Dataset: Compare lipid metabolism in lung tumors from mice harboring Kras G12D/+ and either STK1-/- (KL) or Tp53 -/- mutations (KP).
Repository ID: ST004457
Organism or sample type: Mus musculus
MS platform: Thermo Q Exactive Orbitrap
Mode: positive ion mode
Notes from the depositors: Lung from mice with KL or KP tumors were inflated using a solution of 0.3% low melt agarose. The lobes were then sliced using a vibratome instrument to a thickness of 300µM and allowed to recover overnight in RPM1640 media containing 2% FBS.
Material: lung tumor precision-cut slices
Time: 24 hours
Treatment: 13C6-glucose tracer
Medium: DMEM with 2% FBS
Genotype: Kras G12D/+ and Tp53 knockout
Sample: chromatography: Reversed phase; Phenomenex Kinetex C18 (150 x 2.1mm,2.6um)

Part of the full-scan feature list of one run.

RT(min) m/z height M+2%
13.73 853.748 8.5e5 -
13.73 831.696 8.4e5 -
13.74 689.581 6.2e6 13
13.74 623.617 1.8e6 -
13.74 985.796 8.9e5 -
13.75 880.776 8.4e6 -
13.75 859.758 5.7e6 -
13.75 623.502 2.5e6 -
13.75 590.587 2.2e6 -
13.75 651.535 1.2e6 -
13.75 862.768 5.4e6 -
13.75 649.517 3.1e6 -
13.75 630.545 1.4e6 -
13.76 908.770 4.5e6 -
13.76 622.614 3.8e6 -
13.76 608.598 2.0e6 -
13.76 609.524 1.4e6 -
13.77 866.664 5.7e6 -
13.77 864.708 2.8e6 -
13.77 668.562 2.3e6 -
13.77 876.685 1.4e6 -
13.78 810.682 5.4e6 -
13.78 911.780 5.2e6 -
13.78 828.691 4.9e6 -
13.78 856.746 1.9e6 -
13.78 775.677 1.0e6 -
13.78 961.797 1.0e6 -
13.78 660.558 9.7e5 -
13.79 910.778 1.2e6 -
13.80 826.633 3.4e6 -
13.80 914.723 3.3e6 -
13.80 621.546 2.8e6 -
13.80 732.591 1.4e6 -
13.81 834.790 2.0e6 -
13.81 927.820 2.3e6 -
13.81 849.686 1.8e6 -
13.81 988.807 9.9e5 -
13.82 996.802 6.8e6 -
13.82 895.689 5.5e6 26
13.82 672.629 5.1e6 21
